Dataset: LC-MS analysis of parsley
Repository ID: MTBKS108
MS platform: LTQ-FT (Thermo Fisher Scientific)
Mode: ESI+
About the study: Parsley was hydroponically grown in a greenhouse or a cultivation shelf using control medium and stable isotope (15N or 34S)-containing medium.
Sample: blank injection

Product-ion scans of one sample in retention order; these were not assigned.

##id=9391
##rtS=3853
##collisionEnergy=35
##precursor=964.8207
MZ	I
797.0740	46
867.3195	41
909.7973	29
926.6346	14
927.8695	42
943.4431	30
946.0967	100
946.7143	55

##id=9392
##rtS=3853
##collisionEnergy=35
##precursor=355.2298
MZ	I
173.1437	3
243.2349	2
253.1659	2
266.7947	4
296.9605	3
313.1884	5
313.8773	26
319.2724	4
327.3947	13
330.8255	4
337.2978	100

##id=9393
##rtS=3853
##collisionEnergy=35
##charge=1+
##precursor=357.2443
MZ	I
251.2290	3
276.2975	2
283.3090	2
299.3289	3
313.2565	3
315.1239	2
318.2028	5
323.2932	5
331.2104	3
341.2738	100

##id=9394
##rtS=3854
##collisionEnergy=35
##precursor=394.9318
MZ	I
240.7415	2
285.0444	3
297.1097	6
353.8605	7
358.2691	3
367.1195	4
377.3160	100

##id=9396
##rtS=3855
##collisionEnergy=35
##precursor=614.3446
MZ	I
287.2819	75
354.0427	29
383.0760	56
425.2695	36
533.6195	75
534.5334	24
539.7327	61
542.1919	57
553.5140	74
554.9745	24
567.7971	95
568.9424	26
570.9996	29
575.9929	34
584.2841	30
595.6375	100
596.3506	70
602.6475	53

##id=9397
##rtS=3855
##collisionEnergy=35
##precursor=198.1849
MZ	I
69.0071	45
78.9425	27
81.0255	43
83.0181	100
86.0138	23
93.0504	46
95.0009	47
97.0852	76
100.0246	43
107.0236	47
111.0504	53
114.0522	41
121.0574	63
125.1425	27
128.1029	31
156.9427	38
163.1961	22
180.0745	32

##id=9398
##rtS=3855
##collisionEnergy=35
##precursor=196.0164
MZ	I
80.8952	2
110.0494	5
121.0543	3
135.0418	13
136.1176	5
137.1683	16
138.0321	72
139.0491	13
150.1428	2
152.1060	2
153.0824	3
154.9685	100
167.0906	3
177.1199	28
178.1502	23
184.1722	17
184.7886	3

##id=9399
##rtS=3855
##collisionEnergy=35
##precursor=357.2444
MZ	I
245.1555	4
263.3243	2
296.7215	2
315.9667	7
320.7507	4
339.3171	100

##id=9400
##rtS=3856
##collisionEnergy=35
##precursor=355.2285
MZ	I
225.1292	3
243.2754	4
266.9427	6
275.0944	2
309.1418	5
313.3708	8
314.0392	27
319.2411	4
337.2526	100

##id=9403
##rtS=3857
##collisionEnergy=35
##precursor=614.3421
MZ	I
339.3307	22
425.2045	15
473.9938	31
531.5223	20
533.5852	47
535.5893	14
543.5515	20
567.9053	46
571.9777	31
575.2491	10
578.4568	11
579.4141	14
591.9411	16
595.6430	92
596.3063	100
596.9611	48
605.4328	18
606.0890	46

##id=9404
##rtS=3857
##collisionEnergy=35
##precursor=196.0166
MZ	I
111.0513	5
119.1504	4
121.9635	4
124.0477	4
125.0456	4
133.0046	7
135.0882	16
136.0433	5
138.0111	100
139.0932	13
149.0257	9
152.0522	7
154.9070	99
158.9233	4
160.9976	5
177.1278	64
178.1122	31
184.2080	18

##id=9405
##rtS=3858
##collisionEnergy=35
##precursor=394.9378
MZ	I
149.0850	2
231.0133	3
294.7407	4
300.7978	3
309.3553	3
322.9382	6
338.1927	3
339.2278	3
341.1743	4
348.9843	7
353.3026	2
366.0948	3
366.9564	3
376.6782	24
377.3449	100
386.4645	5

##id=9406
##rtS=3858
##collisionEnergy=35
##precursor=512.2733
MZ	I
296.9340	26
314.8428	21
352.2689	29
361.0753	48
362.3676	26
382.6894	21
424.6542	95
425.3885	29
441.3533	30
442.2596	76
449.3333	59
451.4496	26
461.1424	25
468.9473	76
482.3422	28
493.5743	90
494.2570	100
495.1232	43

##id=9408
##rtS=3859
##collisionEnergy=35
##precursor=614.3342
MZ	I
322.9001	20
329.3312	15
357.9565	13
365.1399	15
469.3554	26
489.4159	16
514.7138	14
525.5916	52
533.4203	89
555.0134	17
568.2733	63
569.2097	18
570.4227	24
579.0093	16
595.6683	32
596.5745	100
597.3771	42
606.1103	53

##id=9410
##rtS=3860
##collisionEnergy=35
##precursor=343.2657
MZ	I
244.2166	3
301.2776	2
307.2941	2
325.2956	100

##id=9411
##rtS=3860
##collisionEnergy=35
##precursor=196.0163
MZ	I
107.0551	3
110.9771	3
121.0793	6
133.0048	4
135.1327	19
135.9662	4
137.1207	17
138.0474	75
139.0501	20
149.1309	14
150.1833	4
152.0243	5
154.9619	100
160.1901	4
164.8600	3
177.0723	49
178.1553	24
179.1969	3

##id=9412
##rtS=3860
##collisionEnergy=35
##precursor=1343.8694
MZ	I
1166.4631	60
1290.2756	97
1308.0697	100

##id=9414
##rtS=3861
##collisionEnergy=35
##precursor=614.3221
MZ	I
357.3843	21
456.8465	25
508.8561	36
533.4111	41
534.3680	30
543.2217	20
555.3937	45
566.7866	37
567.8941	86
570.9388	31
571.9545	48
578.2360	26
585.8384	32
593.0994	31
595.2635	86
596.2236	100
597.1087	37
603.0248	30

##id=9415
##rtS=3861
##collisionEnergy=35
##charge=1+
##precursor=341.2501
MZ	I
244.2920	4
307.2210	6
314.3781	13
325.3161	100

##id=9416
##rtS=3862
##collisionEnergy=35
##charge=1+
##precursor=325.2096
MZ	I
212.1748	3
213.0875	4
225.1808	2
268.1860	87
269.1849	100
283.9329	2
289.3188	3
307.2283	17

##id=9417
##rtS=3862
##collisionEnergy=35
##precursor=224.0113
MZ	I
151.9583	3
153.0850	6
182.9316	100
187.0707	2
200.8658	8
205.1702	8
207.0988	17
208.1104	18
209.1824	3

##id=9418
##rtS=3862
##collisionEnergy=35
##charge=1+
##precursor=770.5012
MZ	I
385.2876	2
612.5606	3
624.2969	4
630.4828	33
652.3201	2
670.4899	100
720.1643	3
734.0352	2
752.1445	9

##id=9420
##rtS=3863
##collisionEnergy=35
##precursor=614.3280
MZ	I
277.2098	25
361.0536	12
405.9137	32
437.3199	15
491.5255	13
507.6621	24
511.5515	23
533.3375	16
534.4871	31
557.6457	12
567.6939	34
568.9926	18
585.6924	35
593.8226	24
594.9504	20
596.2593	100
597.5240	13
600.9635	15

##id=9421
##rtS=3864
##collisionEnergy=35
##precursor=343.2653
MZ	I
244.1790	2
301.8198	3
307.0898	3
314.3634	14
315.3674	4
325.3052	100

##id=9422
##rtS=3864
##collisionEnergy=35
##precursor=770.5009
MZ	I
460.8351	3
612.3959	5
630.5234	36
670.5681	100
696.6138	2
724.5978	3
733.0363	2
752.9219	5
758.9632	3

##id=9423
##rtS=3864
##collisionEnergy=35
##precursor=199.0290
MZ	I
68.9147	29
71.9968	13
78.9770	14
81.0671	27
82.9219	72
86.0500	12
93.0044	29
95.0917	28
97.0100	52
100.0697	20
106.9885	28
111.0583	22
114.0855	18
121.0462	33
124.9986	17
128.1248	19
158.0290	100
181.1644	11

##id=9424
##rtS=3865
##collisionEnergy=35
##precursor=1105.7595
MZ	I
561.1353	43
789.0068	44
1075.0057	21
1083.6394	83
1086.7111	30
1096.5074	100

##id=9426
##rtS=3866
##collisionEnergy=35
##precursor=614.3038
MZ	I
321.1409	30
343.9338	17
442.6562	20
522.0365	18
533.7199	24
540.4064	28
556.3708	29
558.4313	16
567.5178	22
568.8487	60
570.0469	32
573.4528	19
578.0500	27
593.3361	96
595.4972	100
596.3156	35
597.4350	43
605.4559	86

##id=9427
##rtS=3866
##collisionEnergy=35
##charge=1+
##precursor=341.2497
MZ	I
121.0295	3
135.0762	4
231.1586	2
299.2522	3
305.3026	5
312.3319	4
323.3363	100

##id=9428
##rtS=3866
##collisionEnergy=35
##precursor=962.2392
MZ	I
685.4433	18
855.2817	45
865.5611	38
915.5615	10
916.5983	100
923.5019	7
943.5361	40
945.6165	51
959.6807	19

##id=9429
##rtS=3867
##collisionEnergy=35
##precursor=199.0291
MZ	I
69.0427	27
72.0373	12
79.1011	11
81.0450	29
82.9227	59
86.0351	10
93.0091	21
95.0285	27
97.0256	48
99.9801	20
106.9746	33
111.0481	21
113.9965	17
121.0943	29
128.0294	16
157.8916	100
180.1520	14
181.1427	13

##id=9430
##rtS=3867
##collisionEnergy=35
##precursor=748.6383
MZ	I
353.0222	19
391.4121	31
429.1149	12
612.6973	20
620.1614	12
687.5777	12
694.8726	32
704.8476	48
705.6714	75
710.6950	15
722.0071	23
724.0663	29
728.2646	36
729.7845	100
730.5864	21
731.4480	71
738.3618	39
739.1064	84

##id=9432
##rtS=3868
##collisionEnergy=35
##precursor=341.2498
MZ	I
109.1112	4
121.0609	5
135.1238	4
147.1280	2
149.1077	3
217.1510	3
231.2711	2
245.2173	2
247.2526	8
305.2316	4
322.6912	8
323.3074	100

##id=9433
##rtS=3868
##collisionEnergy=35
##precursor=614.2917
MZ	I
204.9542	16
411.3676	23
469.9624	14
479.9560	18
533.6376	18
534.4197	24
540.5907	17
567.9778	22
572.9519	34
585.3136	28
587.6933	13
595.1414	74
596.2540	100
597.0961	19
598.9769	17
604.1970	25
605.1271	24
606.1094	17

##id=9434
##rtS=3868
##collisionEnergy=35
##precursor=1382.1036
MZ	I
1203.4834	36
1245.6339	100
1350.8865	23

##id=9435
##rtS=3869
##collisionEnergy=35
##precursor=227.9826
MZ	I
123.8437	2
171.1297	3
181.9044	2
183.8535	3
186.8571	100
191.1008	4
193.0723	3
207.1328	6
208.9691	3
210.1237	3
223.8830	2

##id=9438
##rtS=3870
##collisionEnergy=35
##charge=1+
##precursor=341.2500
MZ	I
109.0930	2
121.0802	4
135.1243	5
231.2305	2
245.2279	2
247.2557	6
305.2867	4
323.2784	100

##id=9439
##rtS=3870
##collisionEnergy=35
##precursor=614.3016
MZ	I
324.2910	32
368.2746	25
387.3118	17
509.4586	26
510.3673	24
515.7598	17
533.7209	38
534.7313	29
559.6382	24
567.8677	33
569.0743	25
569.7811	27
571.0934	29
578.9214	23
595.2658	56
596.2676	100
597.1541	50
609.2836	41

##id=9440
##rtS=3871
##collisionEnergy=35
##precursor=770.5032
MZ	I
440.1152	2
441.3894	2
526.4422	2
612.5309	8
613.5336	2
630.6013	25
670.5941	100
677.8448	2
706.0484	2
714.3723	6
715.0208	3
722.2298	4
734.4402	5
752.3531	4
768.5714	2

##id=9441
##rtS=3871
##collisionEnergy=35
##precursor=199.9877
MZ	I
96.0252	2
97.0387	2
158.8795	100
181.1249	2
182.0785	2

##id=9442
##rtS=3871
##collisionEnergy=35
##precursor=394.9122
MZ	I
255.1697	2
299.3585	3
317.1606	2
334.2045	2
335.1051	2
336.6664	4
348.3123	3
349.4164	4
353.9401	5
358.9749	5
367.0323	4
376.4416	22
377.2817	100
384.4623	2
386.4254	3

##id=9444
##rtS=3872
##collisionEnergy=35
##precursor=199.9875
MZ	I
82.9611	2
97.0141	2
98.0583	2
108.1107	2
158.8710	100
181.1222	4
182.1468	2

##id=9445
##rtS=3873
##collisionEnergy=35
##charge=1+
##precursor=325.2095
MZ	I
212.1064	2
213.1166	3
247.2428	5
268.1348	81
269.1587	100
307.2430	15

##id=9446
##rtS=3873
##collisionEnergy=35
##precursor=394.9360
MZ	I
133.0994	2
255.2434	2
269.1755	4
293.1031	3
312.2601	2
334.2970	2
337.1432	2
341.3789	4
350.7422	4
353.1778	3
354.1205	4
359.1702	10
365.4420	4
367.3341	3
371.2054	3
376.3658	24
377.2977	100

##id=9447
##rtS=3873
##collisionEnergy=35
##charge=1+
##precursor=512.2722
MZ	I
182.9947	29
257.2173	13
328.2014	20
351.1931	15
391.1136	20
430.3981	21
438.2329	15
463.0568	12
470.9062	26
474.0777	15
475.8198	46
476.5618	16
480.4000	21
484.7997	29
486.0251	23
494.4351	100
495.3740	60
500.4760	14

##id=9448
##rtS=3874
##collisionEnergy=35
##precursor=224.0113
MZ	I
152.1064	4
153.1925	5
182.9429	100
187.2361	2
200.8165	8
205.0980	5
206.0502	4
207.0976	18
208.0844	18
210.0144	2

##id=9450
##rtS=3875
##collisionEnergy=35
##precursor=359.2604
MZ	I
106.0535	3
120.9902	3
247.2852	4
275.2366	2
313.3547	13
317.3901	3
318.0827	10
323.2596	17
328.9059	3
338.9752	3
341.3853	100
342.3852	3
343.3795	2
344.3792	4
345.9693	3

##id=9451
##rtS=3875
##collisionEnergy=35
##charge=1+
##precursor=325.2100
MZ	I
211.9346	4
268.2223	100
269.2853	74
279.1912	2
307.1835	13

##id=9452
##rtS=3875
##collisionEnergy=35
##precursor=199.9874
MZ	I
84.0611	2
158.8882	100

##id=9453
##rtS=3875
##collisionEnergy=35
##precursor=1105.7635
MZ	I
1069.3258	100
1088.9878	72

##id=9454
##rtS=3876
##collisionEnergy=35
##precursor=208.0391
MZ	I
78.8948	2
133.0218	5
133.9646	6
138.0553	6
151.1460	8
152.0782	5
163.9114	2
167.0051	100
171.9561	3
180.1132	5
184.9706	25
189.8603	9
191.1479	2
192.1452	3

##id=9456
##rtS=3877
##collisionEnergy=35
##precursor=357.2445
MZ	I
138.8862	3
245.1743	4
263.3309	3
311.2135	2
315.9194	6
320.7290	2
328.3712	4
339.2868	100
340.3080	2

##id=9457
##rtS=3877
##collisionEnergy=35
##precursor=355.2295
MZ	I
137.1168	4
243.2129	5
261.2838	2
267.0428	3
297.2571	2
313.1867	4
313.9510	26
319.2539	7
327.4070	15
331.8400	4
337.2826	100

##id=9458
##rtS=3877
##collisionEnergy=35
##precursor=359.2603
MZ	I
249.0447	3
251.2831	3
253.1044	2
265.1697	4
293.2059	3
296.3648	5
305.3120	4
313.3114	5
317.8813	12
323.2992	18
331.2250	3
339.2207	2
341.3400	100
350.0705	3

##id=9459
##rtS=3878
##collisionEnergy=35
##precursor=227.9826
MZ	I
102.1203	2
186.8817	100
207.1638	5
210.1393	12
211.1107	4

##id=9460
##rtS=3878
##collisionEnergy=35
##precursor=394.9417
MZ	I
150.0809	2
256.0711	2
334.0977	2
336.0027	3
337.3589	3
339.0153	3
348.3418	3
349.2780	7
358.3162	3
367.4069	3
376.3449	12
377.3723	100
385.9549	2

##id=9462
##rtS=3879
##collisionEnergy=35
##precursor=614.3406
MZ	I
391.1743	29
397.2822	33
466.0646	27
481.7386	35
501.0833	36
533.6368	85
534.8867	48
540.3232	39
568.3685	80
570.3810	43
577.0005	55
578.1855	49
582.8120	24
593.3558	50
595.5045	33
596.2831	60
597.0096	100
601.4320	32

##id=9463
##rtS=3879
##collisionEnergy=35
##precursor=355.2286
MZ	I
132.9312	2
137.1267	3
247.1453	2
267.2693	2
309.0320	2
313.7982	34
319.2637	3
326.3972	37
327.3855	10
331.2849	5
336.2559	23
337.2716	100
347.0478	2

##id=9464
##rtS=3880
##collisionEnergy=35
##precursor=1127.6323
MZ	I
972.8763	13
1015.0349	50
1092.5911	90
1104.4924	100
1109.8179	78

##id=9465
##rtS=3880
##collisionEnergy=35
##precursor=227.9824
MZ	I
80.9951	3
108.8613	4
143.1264	3
172.9270	2
184.0548	2
186.9315	100
199.8081	3
207.1591	13
209.1576	9
210.1731	13
211.1048	3

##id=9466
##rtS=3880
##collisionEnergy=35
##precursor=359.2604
MZ	I
139.1313	2
184.1324	2
251.1627	6
265.2681	2
296.1214	2
312.2873	5
313.1665	5
317.7771	7
341.3389	100
342.1299	7
349.8204	2

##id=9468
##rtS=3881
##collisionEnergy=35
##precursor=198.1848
MZ	I
69.0379	47
78.9480	21
81.0350	54
82.9745	100
85.9975	18
93.0714	37
94.9667	61
97.0384	95
100.0834	34
107.0732	52
111.0885	35
114.0690	29
121.0571	50
125.0554	20
128.1546	28
157.0005	26
163.0738	19
180.0792	30

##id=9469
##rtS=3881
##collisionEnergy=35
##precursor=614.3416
MZ	I
346.0970	13
383.4637	13
405.4417	11
487.3514	11
489.4382	12
492.3544	12
533.5568	74
542.2862	15
569.5577	20
570.3783	12
572.8644	34
575.0729	11
578.5650	11
586.7888	16
591.6273	11
595.8990	100
596.7365	38
606.3251	15

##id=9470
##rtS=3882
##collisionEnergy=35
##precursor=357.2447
MZ	I
139.0481	6
219.1015	2
245.2639	2
269.1416	2
297.3302	2
310.9595	3
312.9673	2
321.1155	9
339.4118	100

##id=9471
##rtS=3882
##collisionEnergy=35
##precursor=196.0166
MZ	I
80.9836	3
107.0777	2
109.1040	3
110.0795	3
121.0411	3
135.0338	19
135.9883	5
137.8620	100
138.9715	20
149.0677	4
150.0270	4
151.0695	6
151.9373	9
153.1492	4
154.9910	71
172.8290	4
177.0728	49
178.1511	20

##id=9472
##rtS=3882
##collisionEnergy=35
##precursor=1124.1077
MZ	I
678.9855	26
857.8501	40
880.4843	31
990.0221	28
991.5339	100
992.2887	36
1106.0500	37

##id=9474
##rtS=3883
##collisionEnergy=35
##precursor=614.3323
MZ	I
189.0605	19
286.8558	15
288.9957	19
312.2299	25
341.1116	16
431.8216	20
493.8170	21
514.5118	26
533.4056	46
540.5818	15
567.6647	21
572.8212	30
578.3759	24
587.2874	23
592.4763	30
595.4308	68
596.2631	100
597.4984	37

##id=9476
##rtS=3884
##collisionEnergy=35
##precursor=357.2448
MZ	I
139.0987	4
219.1465	5
245.1506	2
315.9463	8
321.2516	12
339.3459	100
340.1189	3

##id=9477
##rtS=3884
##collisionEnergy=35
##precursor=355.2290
MZ	I
137.1479	4
295.2777	2
313.8225	33
319.2307	4
331.0110	4
331.8674	5
337.1697	100

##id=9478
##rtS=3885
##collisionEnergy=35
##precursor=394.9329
MZ	I
150.9074	4
222.0214	2
250.8889	5
295.2911	4
306.9533	4
309.3226	5
334.9813	4
336.2982	3
337.4171	5
338.8683	8
348.4131	4
352.9236	3
356.6858	3
365.3901	3
371.9955	2
373.9248	3
376.4180	39
377.2468	100

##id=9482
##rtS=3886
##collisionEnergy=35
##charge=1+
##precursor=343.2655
MZ	I
307.2961	3
314.3657	14
325.2955	100

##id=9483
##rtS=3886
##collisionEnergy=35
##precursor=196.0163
MZ	I
89.0770	4
95.1045	4
111.0220	4
113.1199	3
118.8987	3
136.0622	3
137.8425	92
139.0533	11
149.1354	6
150.0263	4
150.9889	3
151.8099	9
154.8949	100
166.9147	3
168.0919	4
170.1157	4
177.1743	44
178.0773	28

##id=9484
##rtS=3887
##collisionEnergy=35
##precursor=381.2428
MZ	I
162.1833	2
197.1355	2
237.1190	4
259.1273	2
267.2294	3
271.2541	3
293.3409	6
295.1453	3
296.2736	3
323.2138	3
335.0256	4
337.2619	2
339.7455	15
344.8532	5
357.7626	4
358.3892	6
363.3871	100
372.0268	7

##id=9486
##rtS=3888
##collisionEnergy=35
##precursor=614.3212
MZ	I
304.9859	26
382.3323	21
393.1042	19
398.1273	18
403.1370	35
411.3090	24
467.2940	31
469.1727	23
508.2457	36
533.5009	23
543.8456	26
573.0078	19
574.4601	48
575.1066	27
595.4749	59
596.3151	100
597.5620	25
604.7117	53
